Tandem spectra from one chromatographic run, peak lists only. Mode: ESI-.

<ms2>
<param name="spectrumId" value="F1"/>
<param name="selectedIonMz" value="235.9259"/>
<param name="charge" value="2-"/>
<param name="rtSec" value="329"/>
<x>216.989 146.937 218.414 103.919 102.948 220.768 116.691 97.476 93.972 62.493</x>
<y>1.00 0.88 0.85 0.75 0.74 0.50 0.49 0.48 0.48 0.48</y>
</ms2>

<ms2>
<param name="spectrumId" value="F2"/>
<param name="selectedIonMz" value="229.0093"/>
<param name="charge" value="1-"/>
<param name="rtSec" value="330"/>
<x>229.009</x>
<y>1.00</y>
</ms2>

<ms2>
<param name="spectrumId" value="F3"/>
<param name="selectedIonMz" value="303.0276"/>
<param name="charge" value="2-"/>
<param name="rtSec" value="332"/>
<x>257.021 60.990 216.988 282.979 254.984 133.394 283.002 169.653 103.153 52.815</x>
<y>1.00 0.21 0.19 0.19 0.15 0.14 0.12 0.11 0.11 0.11</y>
</ms2>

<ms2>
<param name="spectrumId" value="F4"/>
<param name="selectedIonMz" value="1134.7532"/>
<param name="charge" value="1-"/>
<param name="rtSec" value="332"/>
<x>282.905 1011.461 214.861 604.217 672.822</x>
<y>1.00 0.96 0.96 0.88 0.87</y>
</ms2>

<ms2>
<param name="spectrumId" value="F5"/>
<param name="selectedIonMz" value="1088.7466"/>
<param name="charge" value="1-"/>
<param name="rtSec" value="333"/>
<x>197.129 143.118 155.082 256.202 786.762 186.124 101.070 98.907</x>
<y>1.00 0.57 0.51 0.47 0.44 0.37 0.35 0.33</y>
</ms2>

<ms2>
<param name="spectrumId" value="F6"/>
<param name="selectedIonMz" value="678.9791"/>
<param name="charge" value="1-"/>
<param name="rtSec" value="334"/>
<x>166.992 314.987 60.990 678.974 60.987 119.906 286.122 238.992</x>
<y>1.00 0.25 0.22 0.16 0.16 0.14 0.14 0.13</y>
</ms2>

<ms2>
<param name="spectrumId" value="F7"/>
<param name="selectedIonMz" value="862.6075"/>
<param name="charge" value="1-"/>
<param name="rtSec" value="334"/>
<x>213.014 452.468 279.993 647.814 126.970 181.795 292.952</x>
<y>1.00 0.54 0.53 0.50 0.49 0.48 0.47</y>
</ms2>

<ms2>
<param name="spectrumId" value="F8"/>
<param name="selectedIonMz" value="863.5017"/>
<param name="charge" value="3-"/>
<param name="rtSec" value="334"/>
<x>435.021</x>
<y>1.00</y>
</ms2>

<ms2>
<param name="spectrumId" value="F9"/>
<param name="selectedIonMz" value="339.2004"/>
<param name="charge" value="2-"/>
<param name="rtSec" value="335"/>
<x>339.200 183.012 215.679 215.705 278.986 60.817 290.988 184.020 115.745 97.936</x>
<y>1.00 0.07 0.07 0.04 0.04 0.03 0.02 0.02 0.02 0.02</y>
</ms2>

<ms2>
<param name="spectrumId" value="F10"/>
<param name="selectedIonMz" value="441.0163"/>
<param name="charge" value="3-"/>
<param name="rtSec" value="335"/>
<x>441.017 215.515 421.000 215.490 206.588 126.630 240.724 600.910 410.638 135.341</x>
<y>1.00 0.16 0.04 0.04 0.03 0.03 0.03 0.03 0.03 0.03</y>
</ms2>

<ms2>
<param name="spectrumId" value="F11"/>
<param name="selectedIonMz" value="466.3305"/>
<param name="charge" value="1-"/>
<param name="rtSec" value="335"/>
<x>466.331 78.958 140.011 405.283 302.194 173.150 166.958 247.780 62.010 60.965</x>
<y>1.00 0.83 0.54 0.23 0.11 0.10 0.10 0.10 0.09 0.09</y>
</ms2>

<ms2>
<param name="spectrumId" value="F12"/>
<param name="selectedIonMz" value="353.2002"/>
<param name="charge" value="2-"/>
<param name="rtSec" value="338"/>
<x>353.201 96.959 216.512 216.488 60.744 266.985 60.741 51.835 56.951</x>
<y>1.00 0.40 0.15 0.09 0.07 0.07 0.06 0.05 0.05</y>
</ms2>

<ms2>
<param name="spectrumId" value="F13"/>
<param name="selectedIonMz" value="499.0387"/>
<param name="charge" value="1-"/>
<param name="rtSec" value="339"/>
<x>453.033 218.949 478.982 479.987 153.183</x>
<y>1.00 0.63 0.27 0.25 0.23</y>
</ms2>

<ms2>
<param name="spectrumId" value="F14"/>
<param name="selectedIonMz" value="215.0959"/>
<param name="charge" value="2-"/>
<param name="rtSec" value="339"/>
<x>194.988 166.992 125.872 122.893 128.995 218.960 186.898 60.638 157.862 218.939</x>
<y>1.00 0.76 0.60 0.46 0.42 0.39 0.36 0.33 0.29 0.28</y>
</ms2>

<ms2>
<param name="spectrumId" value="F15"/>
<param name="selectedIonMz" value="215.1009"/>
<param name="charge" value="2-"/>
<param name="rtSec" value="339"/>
<x>194.988 125.872 166.992 128.995 122.893 186.897 218.934 157.862 60.636 195.004</x>
<y>1.00 0.78 0.62 0.48 0.40 0.38 0.37 0.28 0.27 0.23</y>
</ms2>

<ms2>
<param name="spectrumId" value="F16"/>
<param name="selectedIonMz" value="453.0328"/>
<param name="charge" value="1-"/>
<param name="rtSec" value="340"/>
<x>453.034 214.947 213.014 60.942 143.010 60.945 50.902 237.775</x>
<y>1.00 0.77 0.55 0.15 0.13 0.11 0.09 0.08</y>
</ms2>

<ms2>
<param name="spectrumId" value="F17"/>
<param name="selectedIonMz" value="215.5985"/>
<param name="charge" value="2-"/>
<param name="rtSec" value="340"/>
<x>125.872 194.987 166.992 218.929 157.862 116.995 60.637 122.893 195.509 74.094</x>
<y>1.00 0.85 0.58 0.50 0.38 0.30 0.28 0.28 0.25 0.23</y>
</ms2>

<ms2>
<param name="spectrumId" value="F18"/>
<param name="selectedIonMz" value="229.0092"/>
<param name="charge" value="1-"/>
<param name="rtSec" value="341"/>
<x>229.009</x>
<y>1.00</y>
</ms2>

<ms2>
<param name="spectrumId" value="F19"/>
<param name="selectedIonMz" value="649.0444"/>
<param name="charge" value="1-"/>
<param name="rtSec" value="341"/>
<x>649.048 60.985 302.235 435.018 125.131 51.899 111.100 111.150</x>
<y>1.00 0.32 0.26 0.23 0.13 0.12 0.12 0.11</y>
</ms2>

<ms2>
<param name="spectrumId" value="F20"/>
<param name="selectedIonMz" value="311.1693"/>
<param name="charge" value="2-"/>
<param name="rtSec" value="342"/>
<x>311.169 183.012 290.985 217.921 60.671 240.991 184.019 154.198 158.573 307.793</x>
<y>1.00 0.10 0.05 0.03 0.02 0.01 0.01 0.01 0.01 0.01</y>
</ms2>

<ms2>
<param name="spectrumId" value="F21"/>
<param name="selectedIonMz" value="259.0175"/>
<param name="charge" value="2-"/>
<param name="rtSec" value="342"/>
<x>259.018 213.014 143.011 239.014 211.016 163.017 217.957 257.005 192.989 190.992</x>
<y>1.00 0.29 0.12 0.07 0.03 0.03 0.03 0.02 0.02 0.01</y>
</ms2>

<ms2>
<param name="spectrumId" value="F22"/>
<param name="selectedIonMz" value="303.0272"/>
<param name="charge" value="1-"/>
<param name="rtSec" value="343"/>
<x>257.021 217.155 282.982 216.990 262.995 254.985</x>
<y>1.00 0.52 0.39 0.19 0.19 0.17</y>
</ms2>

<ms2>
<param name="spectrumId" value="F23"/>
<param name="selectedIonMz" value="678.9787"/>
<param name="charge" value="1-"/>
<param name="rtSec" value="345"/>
<x>166.992 60.988 302.235 228.998 542.413 621.298 432.951 279.948 99.011 131.079</x>
<y>1.00 0.38 0.28 0.21 0.21 0.20 0.18 0.18 0.18 0.18</y>
</ms2>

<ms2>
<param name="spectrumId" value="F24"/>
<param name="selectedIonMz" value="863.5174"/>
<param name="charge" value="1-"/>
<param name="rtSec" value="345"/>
<x>213.014 60.989 60.985 818.202 186.238 483.909 574.827 66.059</x>
<y>1.00 0.92 0.50 0.45 0.44 0.41 0.40 0.36</y>
</ms2>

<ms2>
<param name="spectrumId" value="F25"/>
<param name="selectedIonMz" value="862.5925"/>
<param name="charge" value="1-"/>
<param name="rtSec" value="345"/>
<x>213.014 60.987 60.985 703.027 693.666 148.882</x>
<y>1.00 0.66 0.60 0.60 0.53 0.44</y>
</ms2>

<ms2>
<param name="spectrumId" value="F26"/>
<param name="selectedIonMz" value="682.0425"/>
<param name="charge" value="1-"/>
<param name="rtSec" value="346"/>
<x>453.032 213.013 682.044 84.978</x>
<y>1.00 0.71 0.62 0.62</y>
</ms2>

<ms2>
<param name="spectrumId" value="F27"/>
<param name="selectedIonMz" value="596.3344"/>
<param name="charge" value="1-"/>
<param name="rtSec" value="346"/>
<x>214.876 60.957 248.166 167.860 114.141 249.254 128.032 75.912 54.975</x>
<y>1.00 0.23 0.17 0.16 0.15 0.14 0.14 0.13 0.13</y>
</ms2>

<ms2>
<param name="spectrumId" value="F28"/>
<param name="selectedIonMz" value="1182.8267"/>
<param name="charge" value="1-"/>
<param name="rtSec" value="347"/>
<x>302.190 408.489 389.300 96.979</x>
<y>1.00 0.41 0.34 0.33</y>
</ms2>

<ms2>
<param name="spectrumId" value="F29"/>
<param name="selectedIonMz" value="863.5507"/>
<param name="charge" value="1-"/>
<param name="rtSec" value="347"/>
<x>213.015 60.987 60.984 74.029 178.849 563.582 102.961</x>
<y>1.00 0.64 0.59 0.48 0.44 0.44 0.38</y>
</ms2>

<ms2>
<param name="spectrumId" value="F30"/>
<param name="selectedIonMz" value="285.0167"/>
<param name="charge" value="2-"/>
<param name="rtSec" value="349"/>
<x>257.021 264.991 217.442 244.985 60.690 216.990 189.051 64.379 82.269 89.250</x>
<y>1.00 0.34 0.28 0.21 0.14 0.13 0.10 0.09 0.09 0.08</y>
</ms2>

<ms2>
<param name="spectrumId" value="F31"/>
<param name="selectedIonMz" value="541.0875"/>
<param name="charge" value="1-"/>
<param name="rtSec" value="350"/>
<x>497.094 213.015 253.911 88.931</x>
<y>1.00 0.90 0.13 0.12</y>
</ms2>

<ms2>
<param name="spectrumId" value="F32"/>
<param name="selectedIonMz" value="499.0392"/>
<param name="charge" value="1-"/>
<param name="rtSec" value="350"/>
<x>453.034 218.943 218.963 213.012 151.856</x>
<y>1.00 0.31 0.21 0.18 0.15</y>
</ms2>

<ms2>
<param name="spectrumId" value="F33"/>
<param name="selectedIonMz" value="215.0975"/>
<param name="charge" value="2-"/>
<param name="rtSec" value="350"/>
<x>194.988 166.992 195.005 128.995 122.894 125.872 60.815 54.976 140.788 58.805</x>
<y>1.00 0.59 0.26 0.26 0.25 0.22 0.19 0.15 0.15 0.15</y>
</ms2>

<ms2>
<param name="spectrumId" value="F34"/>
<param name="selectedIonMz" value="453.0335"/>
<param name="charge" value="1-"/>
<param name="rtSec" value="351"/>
<x>453.036 213.014 143.010 412.999 293.008 119.161 304.058 254.834 178.851</x>
<y>1.00 0.49 0.27 0.11 0.10 0.10 0.09 0.09 0.09</y>
</ms2>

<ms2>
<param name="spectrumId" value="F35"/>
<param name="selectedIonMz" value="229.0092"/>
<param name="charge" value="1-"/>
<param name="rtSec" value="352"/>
<x>229.009</x>
<y>1.00</y>
</ms2>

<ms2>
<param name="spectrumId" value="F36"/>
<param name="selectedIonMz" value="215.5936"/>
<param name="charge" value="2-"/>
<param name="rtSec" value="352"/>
<x>125.872 194.987 166.991 218.924 195.006 128.994 157.862 233.718 116.994 73.978</x>
<y>1.00 0.71 0.51 0.48 0.32 0.23 0.23 0.20 0.19 0.17</y>
</ms2>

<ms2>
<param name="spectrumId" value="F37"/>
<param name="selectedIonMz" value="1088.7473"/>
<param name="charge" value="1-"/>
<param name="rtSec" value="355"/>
<x>217.038 197.130 155.082 143.118 256.205 265.996 602.858 169.098 190.952 186.124</x>
<y>1.00 0.73 0.58 0.56 0.31 0.27 0.27 0.25 0.25 0.23</y>
</ms2>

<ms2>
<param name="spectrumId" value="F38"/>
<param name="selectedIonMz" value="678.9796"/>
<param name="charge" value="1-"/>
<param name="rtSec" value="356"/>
<x>166.992 60.988 547.392 483.414 347.221 112.878 103.142 477.790 566.049 594.837</x>
<y>1.00 0.31 0.20 0.20 0.19 0.19 0.18 0.18 0.18 0.18</y>
</ms2>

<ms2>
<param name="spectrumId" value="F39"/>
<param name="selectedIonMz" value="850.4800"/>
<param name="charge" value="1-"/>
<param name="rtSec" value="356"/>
<x>217.160 60.705 233.280 247.107 96.741 116.369</x>
<y>1.00 0.42 0.27 0.24 0.24 0.22</y>
</ms2>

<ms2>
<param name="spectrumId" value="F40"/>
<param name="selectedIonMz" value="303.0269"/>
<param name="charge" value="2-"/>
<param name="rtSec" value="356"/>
<x>257.021 282.981 216.988 262.992 60.987 217.154 79.956 95.261 205.095 62.171</x>
<y>1.00 0.37 0.33 0.27 0.17 0.16 0.15 0.12 0.12 0.12</y>
</ms2>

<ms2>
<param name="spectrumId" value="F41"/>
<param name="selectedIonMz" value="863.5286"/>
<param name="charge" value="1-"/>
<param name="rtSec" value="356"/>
<x>215.519 213.014 215.493 60.835 77.603 262.472 76.412</x>
<y>1.00 0.49 0.28 0.27 0.17 0.16 0.16</y>
</ms2>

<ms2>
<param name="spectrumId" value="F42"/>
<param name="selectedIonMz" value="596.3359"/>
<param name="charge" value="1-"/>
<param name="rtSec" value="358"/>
<x>596.336 221.154 187.023 407.173 220.147 311.294 276.160 439.940 237.837 65.097</x>
<y>1.00 0.75 0.74 0.65 0.49 0.32 0.22 0.15 0.14 0.12</y>
</ms2>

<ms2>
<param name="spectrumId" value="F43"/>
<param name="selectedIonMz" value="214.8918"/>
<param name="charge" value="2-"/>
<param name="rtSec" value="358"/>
<x>194.987 166.992 128.996 122.894 125.872 60.990 195.006 186.897 54.463 197.115</x>
<y>1.00 0.74 0.39 0.31 0.27 0.21 0.21 0.19 0.15 0.15</y>
</ms2>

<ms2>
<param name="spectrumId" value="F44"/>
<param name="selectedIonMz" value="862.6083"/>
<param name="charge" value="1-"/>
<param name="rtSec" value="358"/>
<x>213.014 428.401 69.936 467.859 420.396 110.885 62.918</x>
<y>1.00 0.95 0.89 0.86 0.82 0.75 0.72</y>
</ms2>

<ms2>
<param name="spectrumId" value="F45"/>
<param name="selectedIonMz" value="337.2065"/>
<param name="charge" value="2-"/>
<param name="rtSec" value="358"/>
<x>337.206 96.959 316.981 216.690 146.938 266.987 276.989 296.994 60.730 102.948</x>
<y>1.00 0.33 0.21 0.15 0.11 0.06 0.06 0.05 0.05 0.05</y>
</ms2>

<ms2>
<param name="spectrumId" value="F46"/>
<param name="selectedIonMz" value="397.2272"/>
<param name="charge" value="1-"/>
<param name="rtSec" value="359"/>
<x>397.227 214.895 96.959 60.960 376.983 105.921 265.780 203.811</x>
<y>1.00 0.50 0.32 0.13 0.08 0.07 0.07 0.06</y>
</ms2>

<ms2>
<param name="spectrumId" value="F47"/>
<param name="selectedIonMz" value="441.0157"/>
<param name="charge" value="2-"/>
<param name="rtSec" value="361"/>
<x>441.017 96.959 60.990 468.679 55.396 123.300 153.969 183.944 122.705 167.895</x>
<y>1.00 0.21 0.12 0.07 0.07 0.06 0.06 0.06 0.06 0.06</y>
</ms2>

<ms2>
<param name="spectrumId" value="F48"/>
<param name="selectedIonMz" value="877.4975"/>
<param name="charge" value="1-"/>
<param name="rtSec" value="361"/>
<x>215.112 61.987 247.880 463.336 244.166 306.275 101.899</x>
<y>1.00 0.28 0.15 0.14 0.14 0.14 0.13</y>
</ms2>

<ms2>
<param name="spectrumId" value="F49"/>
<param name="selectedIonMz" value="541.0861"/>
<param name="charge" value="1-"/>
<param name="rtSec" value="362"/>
<x>497.097 213.014 215.097 60.904 302.235 60.901 375.672 408.911 362.792 390.926</x>
<y>1.00 0.92 0.70 0.19 0.16 0.15 0.13 0.13 0.13 0.12</y>
</ms2>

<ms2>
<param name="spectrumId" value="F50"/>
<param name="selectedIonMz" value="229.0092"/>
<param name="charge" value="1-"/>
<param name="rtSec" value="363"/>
<x>229.009</x>
<y>1.00</y>
</ms2>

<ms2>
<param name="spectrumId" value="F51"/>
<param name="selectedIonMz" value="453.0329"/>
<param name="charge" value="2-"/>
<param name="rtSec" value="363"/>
<x>453.035 213.014 60.987 143.011 60.990 384.476 136.189 450.114 133.671 55.835</x>
<y>1.00 0.64 0.20 0.19 0.14 0.11 0.10 0.10 0.10 0.10</y>
</ms2>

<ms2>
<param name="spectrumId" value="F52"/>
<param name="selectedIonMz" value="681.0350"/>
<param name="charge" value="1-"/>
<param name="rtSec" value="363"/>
<x>60.986 243.098 445.141 62.093 340.077 57.065 121.078 123.060 67.094</x>
<y>1.00 0.46 0.45 0.45 0.45 0.44 0.41 0.39 0.39</y>
</ms2>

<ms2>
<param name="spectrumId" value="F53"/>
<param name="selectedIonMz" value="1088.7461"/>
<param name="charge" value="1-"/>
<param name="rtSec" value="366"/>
<x>215.136 197.129 186.124 143.118 974.775 947.165 207.965 101.072 417.018 155.082</x>
<y>1.00 0.29 0.20 0.17 0.14 0.14 0.14 0.14 0.13 0.13</y>
</ms2>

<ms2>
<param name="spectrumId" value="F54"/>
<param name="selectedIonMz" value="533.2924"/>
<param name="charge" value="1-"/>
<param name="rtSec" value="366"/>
<x>465.303 96.959 217.052 324.996 83.960</x>
<y>1.00 0.78 0.33 0.08 0.08</y>
</ms2>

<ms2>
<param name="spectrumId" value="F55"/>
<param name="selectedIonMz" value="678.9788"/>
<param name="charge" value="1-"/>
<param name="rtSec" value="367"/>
<x>166.992 60.987 60.984 60.016 302.189</x>
<y>1.00 0.27 0.24 0.20 0.20</y>
</ms2>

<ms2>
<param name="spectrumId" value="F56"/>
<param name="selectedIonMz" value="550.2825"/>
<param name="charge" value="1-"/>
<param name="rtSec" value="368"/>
<x>96.959 465.302 550.286 498.228</x>
<y>1.00 0.74 0.14 0.08</y>
</ms2>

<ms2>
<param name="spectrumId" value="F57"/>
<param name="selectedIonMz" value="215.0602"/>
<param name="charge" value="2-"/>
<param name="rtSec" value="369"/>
<x>194.987 166.992 125.873 116.995 128.995 195.005 122.894 186.898 157.863 60.985</x>
<y>1.00 0.56 0.43 0.34 0.31 0.29 0.28 0.23 0.20 0.16</y>
</ms2>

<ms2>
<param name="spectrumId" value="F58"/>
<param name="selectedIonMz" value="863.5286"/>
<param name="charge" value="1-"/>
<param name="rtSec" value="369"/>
<x>218.949 213.013 193.193 372.188 68.971 120.051 470.980 276.335 97.894</x>
<y>1.00 0.49 0.42 0.39 0.35 0.35 0.34 0.33 0.32</y>
</ms2>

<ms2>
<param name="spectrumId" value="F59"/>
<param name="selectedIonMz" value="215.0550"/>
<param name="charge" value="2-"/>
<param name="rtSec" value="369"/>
<x>125.872 186.897 194.988 122.893 157.862 166.992 218.938 128.995 195.005 60.637</x>
<y>1.00 0.67 0.64 0.55 0.38 0.28 0.28 0.22 0.21 0.13</y>
</ms2>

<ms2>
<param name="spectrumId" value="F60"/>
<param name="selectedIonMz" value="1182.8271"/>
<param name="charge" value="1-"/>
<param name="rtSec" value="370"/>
<x>642.179 383.709 742.756 809.755 389.400 636.884 538.251</x>
<y>1.00 0.96 0.89 0.86 0.81 0.75 0.70</y>
</ms2>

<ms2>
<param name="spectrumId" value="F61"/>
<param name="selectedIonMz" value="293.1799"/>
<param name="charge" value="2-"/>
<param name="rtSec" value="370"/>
<x>293.180 96.959 272.996 193.159 252.989 218.942 218.967 229.029</x>
<y>1.00 0.51 0.03 0.02 0.02 0.02 0.02 0.02</y>
</ms2>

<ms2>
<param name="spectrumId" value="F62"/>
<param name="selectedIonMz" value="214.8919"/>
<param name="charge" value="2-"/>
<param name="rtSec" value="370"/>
<x>194.988 166.992 122.893 186.897 125.872 218.964 218.943 128.995 120.892 197.118</x>
<y>1.00 0.62 0.57 0.51 0.45 0.30 0.22 0.21 0.20 0.19</y>
</ms2>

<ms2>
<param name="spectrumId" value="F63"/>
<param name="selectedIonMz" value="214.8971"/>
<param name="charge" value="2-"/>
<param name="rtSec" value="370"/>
<x>194.987 186.897 166.993 122.893 218.947 125.873 60.636 157.862 197.118 128.996</x>
<y>1.00 0.71 0.69 0.66 0.47 0.34 0.31 0.22 0.21 0.21</y>
</ms2>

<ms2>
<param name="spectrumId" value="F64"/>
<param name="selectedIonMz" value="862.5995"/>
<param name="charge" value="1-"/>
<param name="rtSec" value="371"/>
<x>213.014 60.986 810.121 625.778 115.856</x>
<y>1.00 0.83 0.55 0.51 0.38</y>
</ms2>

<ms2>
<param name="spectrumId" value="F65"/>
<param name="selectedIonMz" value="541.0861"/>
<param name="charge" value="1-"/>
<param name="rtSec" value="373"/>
<x>497.095 213.014 218.941 78.010 442.197 363.321</x>
<y>1.00 0.67 0.18 0.09 0.09 0.08</y>
</ms2>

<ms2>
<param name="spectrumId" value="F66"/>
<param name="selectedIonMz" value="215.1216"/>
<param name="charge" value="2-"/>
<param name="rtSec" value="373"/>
<x>194.988 166.991 125.872 218.934 218.958 60.638 122.893 128.995 157.862 186.897</x>
<y>1.00 0.96 0.50 0.31 0.29 0.25 0.24 0.22 0.21 0.19</y>
</ms2>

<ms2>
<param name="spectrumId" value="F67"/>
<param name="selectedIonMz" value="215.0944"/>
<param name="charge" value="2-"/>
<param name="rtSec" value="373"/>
<x>194.987 125.872 166.992 186.897 218.940 122.893 120.891 80.458 95.420 239.771</x>
<y>1.00 0.63 0.59 0.34 0.30 0.29 0.19 0.15 0.14 0.13</y>
</ms2>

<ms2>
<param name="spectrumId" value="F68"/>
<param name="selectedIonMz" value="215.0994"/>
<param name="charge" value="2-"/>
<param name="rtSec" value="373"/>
<x>194.987 125.873 166.992 186.897 122.893 128.995 195.006 60.987 157.862 112.984</x>
<y>1.00 0.64 0.59 0.46 0.41 0.38 0.29 0.28 0.23 0.20</y>
</ms2>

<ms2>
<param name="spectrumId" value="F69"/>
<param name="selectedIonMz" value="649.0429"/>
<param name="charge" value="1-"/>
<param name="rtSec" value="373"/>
<x>649.045 60.985 435.018 456.326 523.919 259.019 254.914</x>
<y>1.00 0.32 0.20 0.18 0.17 0.16 0.14</y>
</ms2>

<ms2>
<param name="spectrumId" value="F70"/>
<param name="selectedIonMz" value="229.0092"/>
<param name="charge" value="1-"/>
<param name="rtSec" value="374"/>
<x>229.009</x>
<y>1.00</y>
</ms2>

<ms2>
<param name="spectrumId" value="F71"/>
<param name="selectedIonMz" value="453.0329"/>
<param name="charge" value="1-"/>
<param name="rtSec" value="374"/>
<x>453.034 213.014 143.011 60.989 302.237 72.951 372.875 137.983 84.033 120.979</x>
<y>1.00 0.46 0.21 0.16 0.15 0.10 0.09 0.08 0.08 0.07</y>
</ms2>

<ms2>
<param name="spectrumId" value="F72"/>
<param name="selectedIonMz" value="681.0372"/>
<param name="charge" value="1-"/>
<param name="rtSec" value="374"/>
<x>60.990 72.080 108.003 562.395 462.139 154.915 543.657 260.831 253.989 442.478</x>
<y>1.00 0.68 0.67 0.67 0.65 0.65 0.64 0.62 0.58 0.56</y>
</ms2>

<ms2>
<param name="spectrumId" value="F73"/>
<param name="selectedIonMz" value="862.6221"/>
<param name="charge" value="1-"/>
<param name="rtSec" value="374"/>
<x>213.013 60.986 302.234 817.450 279.706 460.452 231.292 699.773 134.017</x>
<y>1.00 0.97 0.74 0.43 0.43 0.39 0.38 0.37 0.34</y>
</ms2>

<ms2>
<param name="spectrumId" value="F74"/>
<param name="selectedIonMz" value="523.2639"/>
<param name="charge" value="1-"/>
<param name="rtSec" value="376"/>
<x>465.306 217.161 96.959 353.710 51.017 358.727 227.771</x>
<y>1.00 0.91 0.81 0.25 0.23 0.23 0.20</y>
</ms2>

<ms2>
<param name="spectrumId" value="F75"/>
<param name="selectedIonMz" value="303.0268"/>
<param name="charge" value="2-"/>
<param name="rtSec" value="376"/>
<x>257.022 216.989 282.982 262.992 60.988 217.165 68.690 153.806 53.133 61.398</x>
<y>1.00 0.45 0.38 0.19 0.16 0.16 0.13 0.13 0.13 0.12</y>
</ms2>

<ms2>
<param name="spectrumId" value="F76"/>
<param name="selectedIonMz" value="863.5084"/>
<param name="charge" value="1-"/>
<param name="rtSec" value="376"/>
<x>213.014 60.989 749.249 142.135 353.862 722.452 66.035</x>
<y>1.00 0.88 0.46 0.43 0.42 0.42 0.35</y>
</ms2>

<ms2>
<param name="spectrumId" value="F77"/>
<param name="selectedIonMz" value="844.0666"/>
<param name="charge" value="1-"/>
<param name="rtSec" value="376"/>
<x>60.987 60.984 367.795 61.805 247.705 65.318 74.332</x>
<y>1.00 0.76 0.53 0.52 0.49 0.47 0.43</y>
</ms2>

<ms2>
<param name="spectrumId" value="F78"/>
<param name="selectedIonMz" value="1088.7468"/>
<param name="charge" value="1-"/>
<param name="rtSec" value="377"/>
<x>215.134 197.130 155.083 256.203 143.118 186.124 282.182 101.071 538.715 938.988</x>
<y>1.00 0.26 0.24 0.21 0.18 0.17 0.16 0.14 0.14 0.13</y>
</ms2>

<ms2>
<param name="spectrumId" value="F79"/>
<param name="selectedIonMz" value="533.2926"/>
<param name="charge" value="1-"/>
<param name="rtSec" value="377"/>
<x>465.303 96.959 429.328 196.967 469.941</x>
<y>1.00 0.83 0.10 0.10 0.09</y>
</ms2>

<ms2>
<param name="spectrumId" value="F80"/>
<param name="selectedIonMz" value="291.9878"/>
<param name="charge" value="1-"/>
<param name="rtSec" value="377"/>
<x>291.987 228.025 228.051 170.150 210.211</x>
<y>1.00 0.97 0.05 0.04 0.03</y>
</ms2>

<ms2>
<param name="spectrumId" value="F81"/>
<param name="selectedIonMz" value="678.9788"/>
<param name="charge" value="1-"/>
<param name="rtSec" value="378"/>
<x>166.992 217.033 217.058 314.984 302.197 151.882 141.179 172.797 396.017 261.289</x>
<y>1.00 0.41 0.24 0.18 0.16 0.16 0.15 0.14 0.14 0.13</y>
</ms2>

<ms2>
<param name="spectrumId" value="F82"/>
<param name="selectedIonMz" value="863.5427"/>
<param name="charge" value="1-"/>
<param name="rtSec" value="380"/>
<x>213.014 768.360 66.070 400.248 713.809</x>
<y>1.00 0.78 0.65 0.62 0.61</y>
</ms2>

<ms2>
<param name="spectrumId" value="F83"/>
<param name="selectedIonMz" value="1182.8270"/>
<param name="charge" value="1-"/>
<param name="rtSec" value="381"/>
<x>217.322 541.874 445.705 345.523 87.123</x>
<y>1.00 0.46 0.43 0.40 0.40</y>
</ms2>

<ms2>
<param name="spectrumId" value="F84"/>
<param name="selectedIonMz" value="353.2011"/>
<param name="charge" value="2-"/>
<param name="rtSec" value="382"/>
<x>353.200 96.959 215.307 266.986 332.997 60.867 302.990 120.226 269.282 72.682</x>
<y>1.00 0.33 0.31 0.07 0.07 0.06 0.05 0.04 0.04 0.04</y>
</ms2>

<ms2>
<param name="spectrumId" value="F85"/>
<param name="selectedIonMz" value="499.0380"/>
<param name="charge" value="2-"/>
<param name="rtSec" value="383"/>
<x>215.298 453.032 302.230 60.865 478.885 127.578 184.496 57.938 128.914 83.905</x>
<y>1.00 0.72 0.25 0.21 0.14 0.13 0.12 0.12 0.11 0.11</y>
</ms2>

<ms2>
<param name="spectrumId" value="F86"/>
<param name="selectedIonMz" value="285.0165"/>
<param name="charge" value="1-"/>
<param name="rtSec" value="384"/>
<x>257.021 244.985 264.990 216.989 218.959 218.936 212.911 238.833 217.014 224.875</x>
<y>1.00 0.25 0.23 0.20 0.14 0.14 0.08 0.07 0.07 0.07</y>
</ms2>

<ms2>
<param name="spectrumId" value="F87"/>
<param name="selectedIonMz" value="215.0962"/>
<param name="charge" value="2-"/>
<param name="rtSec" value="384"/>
<x>194.987 125.872 166.991 60.874 195.005 186.897 122.893 157.862 84.710 164.995</x>
<y>1.00 0.78 0.69 0.35 0.35 0.26 0.23 0.19 0.17 0.17</y>
</ms2>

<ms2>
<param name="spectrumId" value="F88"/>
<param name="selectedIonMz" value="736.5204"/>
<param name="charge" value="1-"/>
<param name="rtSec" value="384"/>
<x>60.985 736.519 131.826 97.056 98.869 187.233</x>
<y>1.00 0.86 0.58 0.53 0.49 0.48</y>
</ms2>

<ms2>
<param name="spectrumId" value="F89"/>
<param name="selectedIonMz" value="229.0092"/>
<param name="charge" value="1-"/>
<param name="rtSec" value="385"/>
<x>229.009</x>
<y>1.00</y>
</ms2>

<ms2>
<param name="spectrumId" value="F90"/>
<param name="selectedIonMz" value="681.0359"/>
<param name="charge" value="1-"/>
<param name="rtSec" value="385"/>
<x>86.002 156.988 134.155 102.079 153.003 108.888</x>
<y>1.00 0.99 0.98 0.90 0.81 0.79</y>
</ms2>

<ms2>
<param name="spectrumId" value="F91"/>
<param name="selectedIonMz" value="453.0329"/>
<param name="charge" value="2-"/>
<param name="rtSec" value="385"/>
<x>453.035 215.591 213.014 60.825 143.010 239.012 357.342 104.422 99.433 87.039</x>
<y>1.00 0.63 0.62 0.18 0.18 0.13 0.11 0.10 0.10 0.09</y>
</ms2>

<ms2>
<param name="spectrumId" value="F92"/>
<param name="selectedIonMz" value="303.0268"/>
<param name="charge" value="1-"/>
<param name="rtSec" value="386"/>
<x>257.021 282.982 216.989 60.989 262.992 254.985 108.094 94.948 111.996 221.982</x>
<y>1.00 0.44 0.40 0.35 0.18 0.16 0.14 0.12 0.12 0.12</y>
</ms2>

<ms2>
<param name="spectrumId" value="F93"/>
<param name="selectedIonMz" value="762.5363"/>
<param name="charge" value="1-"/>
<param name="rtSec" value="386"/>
<x>762.536 60.986 60.989 363.773 516.514 441.352</x>
<y>1.00 0.72 0.65 0.59 0.55 0.48</y>
</ms2>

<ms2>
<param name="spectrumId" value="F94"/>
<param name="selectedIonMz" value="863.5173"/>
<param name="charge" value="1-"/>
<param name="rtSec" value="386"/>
<x>213.014 218.855 218.836 427.283</x>
<y>1.00 0.76 0.54 0.43</y>
</ms2>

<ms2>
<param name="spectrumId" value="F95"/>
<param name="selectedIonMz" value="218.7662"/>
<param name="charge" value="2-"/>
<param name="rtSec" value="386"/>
<x>198.981 198.999 170.986 178.992 190.991 60.640 132.990 147.112 154.992 200.131</x>
<y>1.00 0.93 0.57 0.55 0.45 0.44 0.43 0.33 0.31 0.27</y>
</ms2>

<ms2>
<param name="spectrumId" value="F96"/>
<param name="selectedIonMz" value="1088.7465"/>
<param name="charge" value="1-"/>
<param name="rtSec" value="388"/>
<x>1088.743 197.128 155.082 302.193 186.124 955.604 172.109 603.815 186.021 210.150</x>
<y>1.00 0.95 0.94 0.92 0.73 0.53 0.51 0.48 0.45 0.44</y>
</ms2>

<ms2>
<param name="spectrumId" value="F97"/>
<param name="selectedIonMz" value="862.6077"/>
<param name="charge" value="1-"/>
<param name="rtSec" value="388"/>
<x>60.985 213.014 741.003 298.040 145.125 250.956 128.109</x>
<y>1.00 0.90 0.54 0.53 0.48 0.41 0.40</y>
</ms2>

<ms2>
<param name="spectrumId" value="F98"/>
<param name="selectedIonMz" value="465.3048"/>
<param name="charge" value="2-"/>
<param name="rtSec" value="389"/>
<x>96.959 465.306 215.513 215.485 60.833 228.085 383.258 55.334 150.438 260.596</x>
<y>1.00 0.66 0.26 0.26 0.08 0.08 0.07 0.07 0.07 0.06</y>
</ms2>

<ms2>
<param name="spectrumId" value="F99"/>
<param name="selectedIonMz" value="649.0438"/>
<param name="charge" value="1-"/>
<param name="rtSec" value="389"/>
<x>649.045 435.022 302.186 60.986 212.867 197.232 231.980 183.146 217.064 214.094</x>
<y>1.00 0.29 0.28 0.19 0.17 0.15 0.15 0.15 0.14 0.14</y>
</ms2>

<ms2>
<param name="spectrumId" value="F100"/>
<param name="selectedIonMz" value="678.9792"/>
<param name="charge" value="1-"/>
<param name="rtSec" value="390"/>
<x>166.992 217.054 217.030 474.939 157.922 610.659 391.348 423.681 106.032 115.958</x>
<y>1.00 0.34 0.30 0.19 0.19 0.18 0.17 0.16 0.14 0.14</y>
</ms2>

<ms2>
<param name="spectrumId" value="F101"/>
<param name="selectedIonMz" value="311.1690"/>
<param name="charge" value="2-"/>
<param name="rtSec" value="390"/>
<x>311.169 183.012 290.984 302.240 184.019 217.046 119.927 153.686 60.989 259.257</x>
<y>1.00 0.08 0.06 0.03 0.02 0.02 0.01 0.01 0.01 0.01</y>
</ms2>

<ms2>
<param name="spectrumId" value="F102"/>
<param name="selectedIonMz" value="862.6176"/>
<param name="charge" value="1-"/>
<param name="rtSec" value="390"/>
<x>302.236 60.986 213.014 245.287 189.956 77.976</x>
<y>1.00 0.93 0.80 0.44 0.37 0.36</y>
</ms2>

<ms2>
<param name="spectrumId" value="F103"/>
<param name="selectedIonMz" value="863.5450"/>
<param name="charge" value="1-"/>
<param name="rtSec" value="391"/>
<x>213.013 435.023 535.271 398.402 852.662 426.675 101.075</x>
<y>1.00 0.60 0.51 0.51 0.51 0.48 0.47</y>
</ms2>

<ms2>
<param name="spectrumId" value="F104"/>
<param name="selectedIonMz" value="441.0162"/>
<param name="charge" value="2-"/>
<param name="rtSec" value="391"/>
<x>441.017 216.672 60.735 175.268 302.232 59.694 103.824 108.035 173.217 69.145</x>
<y>1.00 0.26 0.09 0.08 0.06 0.06 0.06 0.06 0.06 0.05</y>
</ms2>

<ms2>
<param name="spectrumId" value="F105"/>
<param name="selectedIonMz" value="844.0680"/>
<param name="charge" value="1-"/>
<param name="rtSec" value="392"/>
<x>60.985 93.950 732.711 274.838 79.027 646.645 93.957</x>
<y>1.00 0.52 0.50 0.47 0.46 0.45 0.43</y>
</ms2>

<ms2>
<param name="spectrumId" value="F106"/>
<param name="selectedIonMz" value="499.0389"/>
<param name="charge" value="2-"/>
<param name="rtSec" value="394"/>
<x>453.033 215.284 215.312 60.863 60.866 383.131 87.261 516.851 109.902 401.454</x>
<y>1.00 0.75 0.58 0.33 0.31 0.25 0.19 0.18 0.18 0.18</y>
</ms2>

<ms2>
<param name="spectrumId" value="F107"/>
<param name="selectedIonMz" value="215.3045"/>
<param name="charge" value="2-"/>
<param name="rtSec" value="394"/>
<x>194.987 125.872 166.992 195.006 157.862 128.995 122.893 60.744 186.897 128.789</x>
<y>1.00 0.69 0.59 0.38 0.32 0.32 0.30 0.26 0.21 0.17</y>
</ms2>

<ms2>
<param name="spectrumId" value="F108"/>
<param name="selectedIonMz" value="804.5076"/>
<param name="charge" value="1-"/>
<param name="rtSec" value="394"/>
<x>60.985 575.950 736.520 471.781 180.845 549.857 64.014 80.900</x>
<y>1.00 0.73 0.66 0.63 0.62 0.58 0.48 0.46</y>
</ms2>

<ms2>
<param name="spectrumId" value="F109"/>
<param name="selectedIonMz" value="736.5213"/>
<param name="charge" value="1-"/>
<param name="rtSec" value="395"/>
<x>736.519 215.095 60.905 302.239 528.369 181.141 112.961 61.899</x>
<y>1.00 0.42 0.11 0.09 0.06 0.06 0.05 0.05</y>
</ms2>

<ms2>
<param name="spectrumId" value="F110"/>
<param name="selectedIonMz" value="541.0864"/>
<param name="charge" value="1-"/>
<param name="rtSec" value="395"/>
<x>213.014 497.095 215.097 215.071 60.904 56.057 123.990 104.987 52.973</x>
<y>1.00 0.99 0.59 0.26 0.19 0.13 0.11 0.10 0.10</y>
</ms2>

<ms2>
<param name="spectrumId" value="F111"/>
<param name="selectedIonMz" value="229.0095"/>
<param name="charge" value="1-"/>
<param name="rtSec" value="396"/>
<x>229.009</x>
<y>1.00</y>
</ms2>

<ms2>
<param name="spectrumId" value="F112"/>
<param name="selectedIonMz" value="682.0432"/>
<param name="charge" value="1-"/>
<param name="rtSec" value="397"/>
<x>453.038 302.229 429.219 545.109 682.046 292.198 295.029 77.090 94.880 70.977</x>
<y>1.00 0.60 0.53 0.52 0.52 0.47 0.46 0.45 0.45 0.44</y>
</ms2>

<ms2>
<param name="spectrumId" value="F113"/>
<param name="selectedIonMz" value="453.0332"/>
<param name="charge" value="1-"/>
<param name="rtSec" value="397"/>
<x>453.036 213.014 143.011 236.810 58.971 71.920 252.746</x>
<y>1.00 0.46 0.23 0.09 0.09 0.09 0.08</y>
</ms2>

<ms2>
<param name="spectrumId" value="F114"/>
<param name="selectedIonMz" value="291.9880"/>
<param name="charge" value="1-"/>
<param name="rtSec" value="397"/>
<x>228.025 291.988 176.839 261.293</x>
<y>1.00 0.92 0.03 0.03</y>
</ms2>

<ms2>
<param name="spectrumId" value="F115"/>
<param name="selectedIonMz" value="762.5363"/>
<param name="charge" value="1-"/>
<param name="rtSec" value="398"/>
<x>762.535 217.951 97.867 65.981 262.253 412.179</x>
<y>1.00 0.98 0.29 0.28 0.26 0.26</y>
</ms2>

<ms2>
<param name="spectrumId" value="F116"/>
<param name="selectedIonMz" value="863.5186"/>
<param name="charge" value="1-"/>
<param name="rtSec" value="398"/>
<x>217.148 213.015 679.716 405.422 100.040 124.115</x>
<y>1.00 0.73 0.36 0.36 0.32 0.30</y>
</ms2>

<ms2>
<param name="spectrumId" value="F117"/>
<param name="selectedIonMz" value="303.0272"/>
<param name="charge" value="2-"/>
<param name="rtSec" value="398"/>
<x>257.021 217.148 282.982 216.989 262.996 191.315 60.705 212.358 126.153</x>
<y>1.00 0.65 0.56 0.30 0.17 0.15 0.15 0.14 0.13</y>
</ms2>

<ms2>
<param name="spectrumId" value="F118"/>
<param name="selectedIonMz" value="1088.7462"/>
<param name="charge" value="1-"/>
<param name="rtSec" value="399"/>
<x>197.130 1088.742 155.082 1083.322 920.377 322.201 344.210 611.360 344.257 210.264</x>
<y>1.00 0.73 0.61 0.53 0.49 0.43 0.41 0.39 0.39 0.37</y>
</ms2>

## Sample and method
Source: Mus musculus
Acquired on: Thermo Q Exactive HF-X Orbitrap
Method: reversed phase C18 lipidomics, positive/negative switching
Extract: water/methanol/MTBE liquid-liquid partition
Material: liver
Strain: C57BL/6J
Genotype: wild type
This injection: experimental factor(s): p53 +/+
Data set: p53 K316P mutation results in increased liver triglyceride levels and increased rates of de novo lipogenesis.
